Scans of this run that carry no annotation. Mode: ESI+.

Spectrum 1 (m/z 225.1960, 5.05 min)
180.0925;55
197.0541;55
219.8739;116
221.0414;104
225.1976;999

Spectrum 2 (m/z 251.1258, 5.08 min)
178.0770;319
194.1111;133
202.0737;248
203.0856;331
205.1029;186
215.0856;999
216.0976;164
221.0895;144
222.1069;127
231.0802;218
231.1096;129
232.0838;103
233.0994;119
247.0735;133

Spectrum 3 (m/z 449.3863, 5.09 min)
180.0701;70
204.1407;72
216.1303;80
225.0901;93
225.1980;270
226.1950;158
254.9839;110
337.0235;999
338.0188;85
341.1680;70
393.0866;482
394.0847;115
407.4851;74
432.3113;71

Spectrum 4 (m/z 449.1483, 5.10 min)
188.0719;39
189.1621;42
216.1084;37
225.0870;36
225.1935;128
239.0443;37
260.9935;43
276.1699;37
337.0222;999
338.0273;136
339.0316;36
355.0281;54
393.0851;445
394.1004;46

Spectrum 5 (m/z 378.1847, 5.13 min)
217.0974;40
218.0993;27
229.0981;21
233.0897;25
242.0916;46
243.1024;53
244.1116;999
245.1140;151
358.1473;24
359.1503;21
360.1350;25
360.1752;130

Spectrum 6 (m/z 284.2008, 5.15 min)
178.1751;55
190.1347;77
197.0999;71
201.1426;51
209.0890;59
211.1136;130
215.0882;58
227.1287;87
228.1335;82
250.0724;69
252.1760;47
253.1424;54
282.2180;59
284.1994;999

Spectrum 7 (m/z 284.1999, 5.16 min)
177.0865;104
196.1187;59
217.1192;74
219.1429;130
221.0943;58
228.1388;115
237.0471;55
237.1214;62
265.1133;67
265.1673;57
269.1288;61
269.1794;158
282.2090;76
284.2018;999

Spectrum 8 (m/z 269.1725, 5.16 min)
184.1689;358
185.1273;188
187.1216;227
191.0881;493
193.0877;244
205.0666;183
217.1029;310
218.0696;175
224.1495;423
235.1560;340
239.1512;292
242.1062;305
250.1748;353
267.1859;999

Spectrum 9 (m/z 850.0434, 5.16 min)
227.1017;87
305.1438;81
348.1769;77
361.2971;88
456.1131;93
504.7772;78
546.9728;115
607.7108;83
639.0608;78
735.8195;96
760.8597;83
769.5907;77
807.9962;999
850.0356;97

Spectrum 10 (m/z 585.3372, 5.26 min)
170.0950;187
185.9331;196
202.1093;179
216.1219;999
324.2077;206
345.2128;209
362.1760;163
371.2167;463
399.1886;163
421.1388;168
434.1019;168
567.2075;166
582.3801;182
585.3400;378

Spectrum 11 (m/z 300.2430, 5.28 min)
185.0965;48
197.0907;39
201.1391;32
212.9208;37
213.1586;28
218.1631;357
224.0826;30
230.1562;38
237.1642;28
245.0655;31
252.1751;41
255.1561;33
255.2228;58
300.2416;999

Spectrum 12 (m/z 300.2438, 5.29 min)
179.0879;14
196.9057;15
201.1335;14
201.1590;19
213.1609;15
218.1647;314
219.1693;53
236.2011;15
271.1997;14
281.2024;15
283.1466;21
285.9965;22
298.3159;16
300.2435;999

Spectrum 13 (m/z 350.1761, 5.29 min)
183.0713;145
197.0607;122
199.1475;133
202.0771;144
218.1017;117
232.0980;511
233.1011;999
234.1081;165
235.1437;142
271.1590;133
287.1953;163
298.0651;157
304.1903;139
350.1711;136

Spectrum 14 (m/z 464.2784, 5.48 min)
199.1241;41
228.0979;43
244.1110;66
245.2257;50
246.1142;44
265.1608;999
266.1637;243
294.2034;49
304.2317;42
306.1129;42
311.1420;41
317.1808;41
343.2047;576
344.2088;143

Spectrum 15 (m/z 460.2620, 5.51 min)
235.1529;39
244.1112;999
245.1163;127
246.1187;32
265.1623;37
307.1293;31
326.1956;126
343.2060;91
360.1731;452
360.9826;32
361.1747;148
362.1708;41
378.1929;36
378.3304;58

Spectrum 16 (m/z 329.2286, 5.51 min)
188.0848;153
204.1529;130
235.1200;223
245.1144;142
246.1278;999
247.1292;246
248.1405;500
249.1292;150
250.1721;145
271.1247;142
275.1564;122
282.1694;142
327.1916;389
329.2296;397

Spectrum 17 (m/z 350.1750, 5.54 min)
186.0872;157
191.1066;156
199.1482;181
211.0831;167
216.0995;318
232.0946;706
233.1050;459
234.1109;999
241.1002;150
243.2455;164
270.1799;635
297.1637;168
303.1833;230
350.1773;630

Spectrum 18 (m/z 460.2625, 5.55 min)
189.1826;70
215.0832;74
218.1032;82
244.1126;999
249.1080;65
275.1461;70
326.1872;67
336.9300;66
360.1693;98
376.1703;168
377.1745;170
378.1899;86
380.1602;80
422.1399;60

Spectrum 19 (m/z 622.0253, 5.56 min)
209.0948;140
230.1165;160
242.1255;175
337.1044;122
371.1309;126
371.2167;120
435.2090;159
451.1204;150
507.2519;129
509.1281;122
513.6821;123
540.0342;195
567.2641;143
622.0245;999

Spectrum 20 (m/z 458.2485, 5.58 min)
213.0926;73
230.1648;56
243.1047;57
244.1137;999
245.1126;113
252.1352;63
253.1988;65
255.2249;63
287.1958;110
299.2408;66
326.1904;116
376.1721;550
377.1717;155
458.2453;68

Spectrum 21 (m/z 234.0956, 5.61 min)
190.0799;190
194.0796;120
200.0539;194
202.0745;116
205.0895;140
206.1018;158
207.0723;106
215.0827;184
215.1431;176
219.1033;140
234.0919;999

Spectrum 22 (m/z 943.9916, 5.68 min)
173.0757;195
228.1695;207
297.0486;238
327.1330;203
394.2159;267
404.0065;205
494.9587;201
532.3381;260
536.3213;195
606.7573;228
619.1542;250
729.2390;201
762.7156;220
943.9886;999

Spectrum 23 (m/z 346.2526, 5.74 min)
179.0763;93
210.1095;98
219.1030;146
254.2471;91
261.1627;91
264.1724;492
265.1696;90
266.1125;100
266.1615;110
271.2171;110
298.2176;97
318.0927;95
344.2217;102
346.2503;999

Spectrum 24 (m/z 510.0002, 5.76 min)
202.0929;97
223.0938;80
224.1585;85
233.1339;88
247.1084;75
254.1534;999
255.1637;102
274.1467;76
376.1689;80
382.2027;78
425.1149;76
474.2252;155
477.1437;96
507.2675;82

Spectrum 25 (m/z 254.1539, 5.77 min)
181.1013;111
197.9363;181
203.0889;273
225.0652;130
238.8629;111
239.0122;122
254.1570;999

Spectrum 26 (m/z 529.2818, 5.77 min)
207.0882;92
267.1914;78
276.1367;999
277.1338;181
277.1782;240
279.1753;96
294.1480;394
341.0979;78
355.1345;115
377.1475;82
384.2348;96
392.1480;93
493.8439;85
514.3334;77

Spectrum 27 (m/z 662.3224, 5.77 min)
171.1206;139
222.1355;115
231.1108;113
238.2511;105
258.1965;103
277.1929;125
351.1982;202
373.0687;143
373.1092;141
391.1256;116
392.2020;105
409.1758;999
410.1808;250
475.2575;134

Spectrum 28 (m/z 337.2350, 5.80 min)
196.1087;92
201.1598;72
211.1614;125
236.1663;116
238.1226;82
255.1987;86
256.1885;86
271.2014;113
273.2221;88
274.1931;78
279.1561;84
317.2191;88
319.2043;79
337.2367;999

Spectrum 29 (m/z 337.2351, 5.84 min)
176.0853;121
183.1176;104
195.1178;94
207.1023;89
224.1406;164
228.1442;101
233.1243;135
272.2079;89
273.2040;97
275.1403;159
283.2064;98
319.2116;93
335.3112;117
337.2332;999

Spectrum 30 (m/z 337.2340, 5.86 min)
201.1682;131
212.0702;157
238.1874;152
239.1768;119
240.1008;143
241.0365;148
254.1981;158
255.2124;134
256.2612;151
286.1803;112
296.2605;121
311.6787;143
326.2215;118
337.2323;999

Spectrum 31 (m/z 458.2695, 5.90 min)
180.0967;69
195.1213;61
205.0985;63
244.1152;305
245.1150;83
265.1584;999
266.1606;209
279.1384;53
326.1850;73
343.2050;488
344.2093;242
360.1402;87
360.1706;130
361.1736;87

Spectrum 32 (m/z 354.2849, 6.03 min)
217.0133;428
237.0613;500
239.1064;401
243.2026;370
245.2296;999
253.1670;361
260.1267;424
291.2358;366
292.2331;379
294.1358;401
296.1413;642
301.2147;638
334.1378;504
352.2993;553

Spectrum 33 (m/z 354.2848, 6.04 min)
188.1398;572
192.0461;710
201.0784;999
217.0565;710
219.1027;579
236.0790;627
245.2248;813
245.2556;503
260.1588;772
291.2284;744
317.1434;572
319.2397;572
321.2012;902
326.1046;503

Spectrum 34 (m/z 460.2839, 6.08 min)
187.1235;26
195.1198;25
211.1534;26
237.9069;20
242.0958;31
244.1084;22
265.1580;999
266.1640;192
267.1601;23
343.2069;237
344.2068;54
360.1716;32
395.0630;21
428.1569;23

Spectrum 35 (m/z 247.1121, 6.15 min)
178.0756;257
203.0841;819
204.0935;999
205.0956;266
216.0907;192
228.0901;160
229.1019;724
230.1086;178
231.0802;332
232.0862;675
232.1230;135
233.0996;160
245.0981;140
247.1154;561

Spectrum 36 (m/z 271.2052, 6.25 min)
177.1267;549
183.1176;894
184.1743;683
185.1353;514
203.1367;521
211.1505;999
212.0567;401
214.1913;683
216.0945;535
242.1118;492
244.0966;429
246.0063;422
246.1865;521
251.2000;640

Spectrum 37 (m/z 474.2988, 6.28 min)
193.1014;37
223.1105;38
250.1388;34
265.1582;999
266.1629;229
289.1173;38
316.1421;44
317.1491;36
337.2649;40
339.0498;34
343.2060;444
344.2155;54
430.2191;113
472.2797;46

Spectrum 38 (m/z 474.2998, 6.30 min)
187.1121;45
223.1093;27
237.1710;28
248.1589;27
257.0745;25
265.1582;999
266.1609;226
343.1482;26
343.2047;401
344.2093;92
345.1286;26
415.2530;33
430.2215;34
458.2032;34

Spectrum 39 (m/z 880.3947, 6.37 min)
228.1431;67
319.2208;126
341.2014;66
347.1364;81
355.3234;75
467.2671;68
584.2100;80
623.3316;105
678.1561;80
720.0456;77
798.8080;74
820.3829;253
822.3713;93
880.3965;999

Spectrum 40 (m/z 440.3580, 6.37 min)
187.1288;179
193.1057;147
197.1179;141
206.1090;176
231.0922;155
240.0904;181
244.1112;141
309.0796;143
344.1352;178
345.1595;170
362.1874;999
369.1367;170
389.1708;140
438.2466;164

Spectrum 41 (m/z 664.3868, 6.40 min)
203.0874;81
285.2366;76
296.2179;72
353.1939;81
363.1467;84
366.1187;79
417.1548;76
510.2580;97
520.6405;75
526.1837;72
528.9997;74
551.3076;259
552.3184;107
664.3843;999

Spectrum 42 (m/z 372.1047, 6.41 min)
256.1153;220
258.1102;244
266.0615;999
267.0616;302
271.1651;228
282.3111;212
290.1846;186
298.3212;174
335.1613;224
347.1117;206
349.0693;174
354.2034;180
369.1972;194
370.2338;406

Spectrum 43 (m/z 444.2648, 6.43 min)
193.0975;92
217.1559;98
244.1103;211
253.2195;81
273.0854;96
298.2186;90
360.1735;504
361.1792;376
362.1908;999
363.1862;106
364.2056;457
442.2528;194
442.3205;89
444.2690;159

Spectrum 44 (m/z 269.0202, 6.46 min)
174.0230;22
185.1316;23
196.0857;28
202.0765;27
209.1038;19
216.0872;18
232.1176;21
233.7680;24
235.1495;23
236.0422;42
247.9287;26
250.8629;19
251.1876;26
269.0206;999

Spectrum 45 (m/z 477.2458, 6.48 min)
186.0992;46
205.0947;40
218.1285;33
224.2027;35
230.1176;37
254.0585;45
269.1108;39
274.0896;36
280.1118;36
333.1259;39
397.1831;260
397.2578;37
398.1895;56
477.2458;999

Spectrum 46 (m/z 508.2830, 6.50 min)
187.1131;85
245.1040;81
260.2090;47
265.1585;999
266.1608;285
276.2303;52
325.1169;47
343.2045;588
344.2105;293
358.1661;52
360.1859;49
428.2835;46
476.2406;57
477.2342;96

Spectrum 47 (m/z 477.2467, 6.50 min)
202.0793;53
203.0864;64
208.1218;74
219.0858;57
227.0839;68
288.1769;65
315.0104;59
326.1041;78
359.2631;56
397.1852;324
398.1790;89
412.1624;64
464.1642;69
477.2455;999

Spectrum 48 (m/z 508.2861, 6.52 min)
195.1194;96
216.1808;76
228.0890;79
233.0925;123
265.1583;999
266.1603;236
292.9835;76
313.1699;68
314.9867;89
343.2019;572
355.1067;115
378.1681;68
451.3269;93
476.2411;132

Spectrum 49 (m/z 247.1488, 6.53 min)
192.0948;75
196.0896;50
202.0791;203
203.0848;74
205.0981;68
206.1056;67
216.0951;51
217.1006;391
218.1076;81
231.1149;146
232.1236;999
233.1275;404
234.1298;53
247.1451;89

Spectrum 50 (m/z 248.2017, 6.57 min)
191.0934;108
193.1055;127
193.1298;129
202.0801;202
204.0880;195
205.1022;303
217.0984;617
218.1050;129
219.0795;141
229.1031;169
230.1049;121
232.1259;999
234.1067;127
248.1980;141

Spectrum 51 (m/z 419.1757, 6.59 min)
173.0582;71
194.1596;71
223.1402;84
229.0655;77
240.1078;87
287.1548;71
291.0232;79
310.2168;81
338.1179;69
365.1596;124
383.1587;340
401.1675;530
402.1659;110
419.1772;999

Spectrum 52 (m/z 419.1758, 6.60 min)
178.0475;66
197.1039;84
236.1162;144
245.0968;68
285.2237;68
289.0737;107
301.1590;113
341.2654;96
363.1648;99
365.1445;264
383.1514;156
401.1734;346
404.1139;70
419.1765;999

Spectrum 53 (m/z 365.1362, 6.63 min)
205.0981;211
213.0973;171
215.0829;999
216.0896;201
227.0740;186
229.1006;432
230.1042;173
231.1168;277
247.1357;320
272.1111;173
282.2216;226
349.1543;196
362.2829;282
363.1909;908

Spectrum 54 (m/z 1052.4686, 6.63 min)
227.1795;96
325.1906;108
346.2039;111
470.1339;122
473.1887;96
551.3184;174
610.3276;99
683.3642;106
731.3417;102
731.3751;103
780.3205;109
922.0325;124
993.4438;104
1052.4624;999

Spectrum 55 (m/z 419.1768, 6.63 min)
179.0541;165
239.1736;165
240.1100;237
246.1033;192
268.1095;163
341.2542;175
365.1475;552
375.1977;167
383.1679;415
401.1726;880
402.1772;374
404.1175;182
417.2234;160
419.1738;999

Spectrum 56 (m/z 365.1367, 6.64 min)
202.0704;142
205.0986;178
215.0880;999
216.0953;283
217.1041;182
231.1156;316
233.0979;528
236.1243;147
257.1237;138
273.2202;168
311.1257;138
347.1454;172
350.2006;129
363.1931;303

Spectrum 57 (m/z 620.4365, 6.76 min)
187.1440;435
191.0855;410
207.1089;418
226.1122;492
233.1929;991
277.2127;999
302.2102;406
324.9609;398
360.6527;439
425.2426;394
443.2145;410
493.1931;402
610.0449;406
620.4316;500

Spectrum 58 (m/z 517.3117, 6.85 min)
193.0975;85
193.1276;173
211.1334;999
212.1432;86
229.1755;79
247.1535;106
293.1735;80
337.2072;100
339.1835;141
357.1638;90
382.1463;80
482.1282;82
500.3227;83
514.4044;82

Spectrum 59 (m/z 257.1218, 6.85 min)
167.9799;397
183.0116;541
200.9846;999
205.1024;785
221.0331;640
223.0938;480
240.0316;526
241.0642;419

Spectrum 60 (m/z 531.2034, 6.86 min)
195.1195;59
267.0912;64
285.1010;250
303.1238;83
322.6791;65
324.2340;59
351.1065;61
367.1781;67
413.1533;329
451.3303;183
451.5275;58
495.2266;713
496.2232;205
531.2048;999

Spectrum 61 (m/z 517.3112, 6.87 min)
183.1441;239
194.1252;192
211.1340;999
229.1406;824
253.0314;185
281.1865;212
293.1655;222
303.1101;208
313.2162;202
321.1280;222
339.1791;288
376.2099;179
396.1615;272
479.2482;319

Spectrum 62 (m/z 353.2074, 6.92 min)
200.0569;92
209.1037;149
222.1095;95
223.1067;91
225.1285;152
229.1016;125
261.0919;131
310.1321;97
319.1979;136
326.2943;91
335.3065;95
336.2373;89
337.2035;242
353.2097;999

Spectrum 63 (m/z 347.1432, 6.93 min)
191.0829;240
231.0848;284
253.1012;714
253.1938;361
254.1054;619
255.0823;248
255.1154;212
256.0838;300
304.1242;397
331.1097;525
332.1175;726
333.1318;280
345.1343;465
347.1393;999

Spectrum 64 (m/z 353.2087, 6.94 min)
175.0168;138
203.1174;71
207.1222;90
218.1016;148
221.1335;162
232.1165;88
236.0850;79
237.1602;91
257.0866;86
265.1121;79
268.1701;76
337.2033;464
339.1710;77
353.2079;999

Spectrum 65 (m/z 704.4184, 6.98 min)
319.2242;114
335.1303;207
365.1712;82
389.1440;75
405.1809;235
405.2467;101
406.1830;189
504.2496;71
545.3376;85
591.3357;124
591.3696;94
592.3381;97
649.3571;72
704.4265;999

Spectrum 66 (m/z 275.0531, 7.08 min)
185.1277;156
194.9087;77
215.0832;82
221.0336;71
230.1042;88
231.0765;139
235.1700;139
243.1147;171
245.1312;121
246.0572;127
247.0578;362
248.0592;142
255.1814;79
275.0533;999

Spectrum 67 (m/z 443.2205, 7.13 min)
169.1042;139
184.0382;254
210.0585;999
219.0984;164
228.0689;455
231.0713;203
234.1120;213
278.2590;155
299.1090;140
344.1169;139
359.1259;217
376.1418;137
382.2010;620
382.2686;146

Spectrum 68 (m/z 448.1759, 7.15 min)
194.1064;68
232.0408;77
239.1369;53
267.1222;73
339.1754;56
341.0805;51
343.1450;53
367.0108;52
404.1846;999
405.1915;467
406.1795;95
431.2136;61
445.3473;48
448.1764;391

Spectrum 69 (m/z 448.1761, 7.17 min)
179.0889;72
180.0666;84
197.1427;53
230.0823;85
232.0420;85
249.0148;65
249.1665;56
279.0934;53
369.0520;54
404.1861;999
405.1893;323
406.1767;68
409.2654;55
448.1769;913

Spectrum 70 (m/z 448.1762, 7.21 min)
232.0392;68
362.0593;24
404.1865;992
405.1866;171
406.1899;46
414.2423;25
448.1772;999

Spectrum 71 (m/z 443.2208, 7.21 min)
181.1274;205
184.0434;545
198.0582;315
201.1227;249
210.0581;891
228.0687;916
228.1700;188
253.1932;164
272.0603;931
273.0630;360
382.2036;999
383.2081;698
393.1925;221
415.3258;175

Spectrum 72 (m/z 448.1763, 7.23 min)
173.1317;41
185.1293;29
250.0618;21
269.1566;27
327.2285;40
404.1865;999
405.1884;256
406.1859;61
448.1761;982

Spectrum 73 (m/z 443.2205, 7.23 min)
198.0605;177
199.0595;164
210.0586;524
216.0924;137
228.0714;628
229.0762;135
254.1793;205
265.1719;114
272.0591;999
273.0619;281
382.2038;912
383.2019;283
412.3778;121
441.2595;198

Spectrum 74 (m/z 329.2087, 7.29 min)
171.0858;87
187.1124;999
199.1136;102
213.1262;370
214.1307;95
226.1347;116
227.0856;47
227.1437;243
227.1776;45
228.1338;45
239.1449;64
240.2662;201
310.3105;121
311.3185;123

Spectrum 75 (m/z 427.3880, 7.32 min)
207.0025;187
216.0937;146
219.0038;637
234.0133;999
247.0008;471
259.1811;157
262.0136;404
264.0020;184
299.0674;258
301.0822;303
316.0923;283
329.0794;171
344.0901;744
345.0912;410

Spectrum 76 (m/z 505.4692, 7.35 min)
229.0993;130
231.1153;134
264.2310;209
265.2295;203
283.1690;120
293.1530;130
303.1129;155
313.6655;156
320.0908;120
403.2825;132
409.3088;999
410.3261;147
447.2505;121
472.2154;124

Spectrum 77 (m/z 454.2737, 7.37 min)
203.0815;66
222.1348;76
239.1430;999
240.1539;76
242.2448;61
255.1206;77
259.0817;81
265.1549;72
326.1444;87
331.1483;69
337.1995;61
365.1959;88
403.1244;58
423.2777;100

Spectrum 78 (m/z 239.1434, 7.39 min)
168.0854;940
181.0942;969
183.1104;866
207.1172;822
239.1398;999

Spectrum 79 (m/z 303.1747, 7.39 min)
178.0784;110
188.1541;54
190.0423;53
190.0637;52
191.0805;52
195.0795;56
201.1654;131
242.2470;999
243.2542;185
246.1332;52
255.2174;167
256.2158;62
258.1397;59
285.2182;79

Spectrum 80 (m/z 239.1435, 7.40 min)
178.1285;789
185.1292;999
197.1151;601
199.1491;781
209.1240;300
239.1458;766

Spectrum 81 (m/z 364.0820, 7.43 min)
170.0400;223
219.1168;353
229.1006;466
231.1234;378
236.2004;999
237.2117;251
237.2815;214
241.0974;245
251.1404;268
260.0208;633
271.1077;627
286.0382;341
287.0444;221
364.0815;901

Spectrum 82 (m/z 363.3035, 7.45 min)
200.1109;141
202.0779;163
205.1033;143
207.1167;125
227.1000;128
228.0919;156
229.1010;378
236.2013;999
237.2011;136
238.2078;143
245.0959;384
257.0929;329
260.1421;147
286.0340;326

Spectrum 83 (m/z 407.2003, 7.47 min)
192.1459;364
225.1939;284
228.0901;351
229.0557;344
229.0950;338
235.1099;271
251.1030;999
276.0916;261
294.1626;271
303.1424;632
325.0744;288
345.2225;251
349.2722;261
390.3362;261

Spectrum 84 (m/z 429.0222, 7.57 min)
167.9939;145
169.9931;24
204.0441;21
234.0416;78
235.0398;33
245.0968;28
262.0356;999
263.0386;178
264.0310;65
426.3570;21

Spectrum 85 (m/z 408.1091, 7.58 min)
168.0010;62
181.1017;67
195.0485;133
209.0972;67
211.1093;71
214.0986;61
227.1046;129
229.1101;63
241.1233;575
242.1297;999
243.1372;194
284.0769;90
406.3443;210
408.1098;725

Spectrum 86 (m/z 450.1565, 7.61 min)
179.0836;109
194.0733;107
213.1334;98
260.0221;340
262.0194;104
269.1524;274
316.0795;811
317.0761;128
329.2424;98
356.1150;199
394.0934;999
395.0986;128
448.3969;126
450.1517;506

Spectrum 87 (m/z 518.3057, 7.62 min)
188.1404;730
202.0760;151
208.1198;167
212.1151;132
216.1417;128
218.1208;146
228.1014;137
231.1221;167
263.1403;135
310.1770;479
311.1791;269
391.2018;228
414.2412;999
415.2423;282

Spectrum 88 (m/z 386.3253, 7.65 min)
183.1185;160
195.1177;174
207.0818;198
213.0533;167
215.0897;169
217.1054;237
265.1768;159
320.1488;170
331.1438;160
349.1170;193
368.3132;999
369.3179;181
384.3556;903
386.3254;176

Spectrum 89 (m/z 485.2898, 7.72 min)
194.0848;732
245.9988;788
246.0973;654
252.1025;591
345.3048;626
361.1582;612
385.7867;774
400.3555;823
408.4613;999
419.2607;626
464.4039;654
465.2487;985
470.2641;598
482.2958;739

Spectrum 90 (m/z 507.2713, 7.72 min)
185.1023;46
205.1014;40
244.1075;34
249.1112;73
277.1761;49
303.0048;35
339.2153;33
359.1903;96
405.2931;33
428.0032;41
443.1642;33
447.2682;38
505.3424;41
507.2702;999

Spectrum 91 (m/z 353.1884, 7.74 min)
189.1268;90
193.0679;232
207.0826;96
219.2076;80
253.1550;84
265.0587;104
266.0658;347
272.1990;214
300.0504;999
308.1006;100
322.1253;329
323.1448;104
336.1756;79
336.3261;258

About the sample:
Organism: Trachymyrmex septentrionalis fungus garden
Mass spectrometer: maXis
Method: C18 reversed phase, ESI, maXis Q-TOF
Extract: dichloromethane/methanol
Material: fungus garden
Dataset: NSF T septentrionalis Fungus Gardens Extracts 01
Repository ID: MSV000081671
